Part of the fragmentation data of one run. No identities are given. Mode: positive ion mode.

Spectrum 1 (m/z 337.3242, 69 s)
+++ (>25%): 205.080 267.068 189.030 249.097 143.047 231.053
++ (5-25%): 206.065 221.082 268.032 190.010 250.063 232.094
+ (<5%): 203.068 144.019 115.079

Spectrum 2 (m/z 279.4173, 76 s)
+++ (>25%): 219.003 208.074 263.153 256.983 180.079 231.742 261.189 204.996 205.878 204.084 164.022 123.090 220.040 231.968
++ (5-25%): 246.022 149.004 252.835 138.991 141.120 258.171 161.991 121.127

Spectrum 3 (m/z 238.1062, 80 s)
+++ (>25%): 206.008
++ (5-25%): 118.070 191.989 218.100 219.105 207.057 165.191 151.083 169.866 149.116 213.891 164.147 221.897
+ (<5%): 197.959 133.021 181.116 146.959 161.149 201.178 112.085 174.146 207.928

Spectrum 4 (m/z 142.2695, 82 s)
+++ (>25%): 123.147 124.067 114.116 115.052

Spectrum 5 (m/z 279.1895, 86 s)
+++ (>25%): 219.082 245.772 261.055 180.093 205.055 250.007 208.155 262.045 243.034 201.071 181.050 237.280 207.961 173.124 206.897 184.803 219.982 178.897 263.168 107.139
++ (5-25%): 187.084 109.123

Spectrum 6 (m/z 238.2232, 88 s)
+++ (>25%): 206.046
++ (5-25%): 219.068 207.045 194.836 219.260 151.960 220.860
+ (<5%): 233.022 121.051 177.005 152.991 117.941 209.196 218.169 193.022 156.897 191.983

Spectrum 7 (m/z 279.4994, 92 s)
+++ (>25%): 219.032 204.928 261.167 180.011 200.987 264.048 234.105
++ (5-25%): 221.073 263.123 148.955 139.178 220.137 250.085 243.079 262.053 147.106 208.063 106.022 195.022 257.182 245.135 251.915

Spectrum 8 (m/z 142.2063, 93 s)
+++ (>25%): 124.021 126.010 113.953

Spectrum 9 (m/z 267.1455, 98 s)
+++ (>25%): 189.029 205.075 143.015
++ (5-25%): 249.125 206.072 250.109 247.171 190.025 248.102 220.067 133.148 221.091
+ (<5%): 251.162 153.127 126.084 109.113

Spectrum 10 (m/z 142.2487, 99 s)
+++ (>25%): 123.084 113.929 113.084

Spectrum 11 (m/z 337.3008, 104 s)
+++ (>25%): 205.088 267.052 189.047 249.046 143.062
++ (5-25%): 231.046 221.065 206.101 268.053 190.045 250.015
+ (<5%): 115.082 203.029 232.067 319.109

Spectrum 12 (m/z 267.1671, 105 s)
+++ (>25%): 189.034 205.038 249.064 143.032
++ (5-25%): 206.106 190.068 248.070 220.051 221.019
+ (<5%): 247.281 250.116 137.146 151.018 239.902 222.087 239.214

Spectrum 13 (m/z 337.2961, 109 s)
+++ (>25%): 205.094 189.045 267.030 249.056 231.070
++ (5-25%): 143.062 221.042 268.068 206.050 190.050 115.070 231.997
+ (<5%): 222.056 144.079 250.070 319.158

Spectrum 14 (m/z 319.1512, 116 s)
+++ (>25%): 301.085 283.109
++ (5-25%): 302.028 266.983 231.130 211.061 300.177 205.122 284.138 265.050 278.304 297.024 240.973 255.047 129.170 234.955 227.897
+ (<5%): 288.746 247.000 218.042 257.959 277.928

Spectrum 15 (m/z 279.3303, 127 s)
+++ (>25%): 219.001 201.096 261.194 236.960 263.198 236.144 147.147 149.111
++ (5-25%): 261.965 262.953 245.120 153.042 181.133 223.959 208.897 268.303 180.085 260.897 234.866 209.960 121.162 166.990

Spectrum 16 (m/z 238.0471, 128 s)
+++ (>25%): 206.056
++ (5-25%): 219.163 218.142 197.928 207.151 118.087 125.051 124.115 192.066 195.055 108.928 208.961
+ (<5%): 220.978 119.004 139.022 132.899 217.897 208.141 149.991 190.912 193.941 190.052

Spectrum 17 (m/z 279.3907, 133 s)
+++ (>25%): 219.044 261.118 201.031 263.120 205.083 231.988 206.059 163.153
++ (5-25%): 209.997 184.183 251.991 133.947 265.928 236.151 207.042 277.888 234.933 209.053 221.177 233.053 229.006 249.147

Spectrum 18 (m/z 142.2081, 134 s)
+++ (>25%): 113.956 124.335 128.959
++ (5-25%): 124.958

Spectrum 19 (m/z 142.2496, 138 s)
+++ (>25%): 125.100 115.106
++ (5-25%): 114.019

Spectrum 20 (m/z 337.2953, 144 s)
+++ (>25%): 205.108 267.043 189.013 249.062 143.077 231.080
++ (5-25%): 206.082 221.052 268.050 190.076 203.048 250.076 115.104
+ (<5%): 232.073 319.027

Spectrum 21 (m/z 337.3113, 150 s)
+++ (>25%): 205.077 267.047 189.025 249.039 231.088 143.073
++ (5-25%): 206.097 221.049 268.028 190.071 250.086 115.136 232.044
+ (<5%): 203.019

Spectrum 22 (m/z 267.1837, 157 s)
+++ (>25%): 189.024 205.064 249.099 143.027
++ (5-25%): 189.955 248.101 221.044 206.124 231.083 221.965 203.083 247.085 229.241 220.107
+ (<5%): 144.008 133.083 173.053 244.306 135.053 186.963 236.959 249.999

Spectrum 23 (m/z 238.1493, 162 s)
+++ (>25%): 206.057
++ (5-25%): 219.138 196.022 120.084 118.039 218.887 207.038 119.054 191.978 195.068 127.023 197.865 191.017
+ (<5%): 147.178 194.184 221.022 209.134 139.186 148.085 228.272

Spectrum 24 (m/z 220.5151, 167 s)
+++ (>25%): 202.109 161.107 159.071 201.022
++ (5-25%): 203.061 191.021 135.022 189.959 204.116 162.084 105.053 178.210 135.960
+ (<5%): 132.991 190.837 119.082

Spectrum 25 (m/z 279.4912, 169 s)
+++ (>25%): 147.075 263.163
++ (5-25%): 220.052 180.186 249.027 200.993 181.164 189.178 259.989 234.889 218.965 261.915 135.084 264.146 150.834 245.170 257.868 239.134 153.991 114.928 208.122 195.084

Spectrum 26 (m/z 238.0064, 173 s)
+++ (>25%): 206.049
++ (5-25%): 118.104 133.026 206.994 219.199 190.890 125.022 219.844 191.981 196.021 179.084 135.093
+ (<5%): 218.103 221.009 127.053 177.091 149.146 135.840 178.026 208.975 221.254

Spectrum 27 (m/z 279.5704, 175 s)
+++ (>25%): 219.062 147.178 245.183 263.232 151.091 259.862 234.115 180.172
++ (5-25%): 132.998 208.102 149.022 231.872 172.991 253.306 261.067 205.907 215.991 220.013 277.865 261.967 179.987 238.896

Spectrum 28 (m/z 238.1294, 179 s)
+++ (>25%): 206.026 219.107 207.034 191.059
++ (5-25%): 118.113 213.903 177.017 192.016 161.897 177.182 163.022 179.802 220.890 164.147 220.057 143.079
+ (<5%): 201.115 119.077 161.053 132.930 124.115 158.991

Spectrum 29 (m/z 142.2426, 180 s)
+++ (>25%): 115.053 114.048

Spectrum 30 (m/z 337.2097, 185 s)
+++ (>25%): 205.088 267.071 189.026 249.034 231.056 143.063
++ (5-25%): 206.094 221.104 268.057 190.028 232.098
+ (<5%): 250.071

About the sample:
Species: Fungi
Acquired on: amaZon X
Study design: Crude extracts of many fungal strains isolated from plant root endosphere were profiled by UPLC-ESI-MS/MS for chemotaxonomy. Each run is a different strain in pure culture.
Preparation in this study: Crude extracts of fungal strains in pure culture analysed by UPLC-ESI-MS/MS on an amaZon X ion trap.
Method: UPLC-ESI-MS/MS, amaZon X
Material: crude extract of pure fungal culture
Setting: root endosphere isolate
Data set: Metabolomics-based chemotaxonomy of root endophytic fungi - UPLC-ESI-MS/MS dataset
Keywords: Endophytes, Fungi
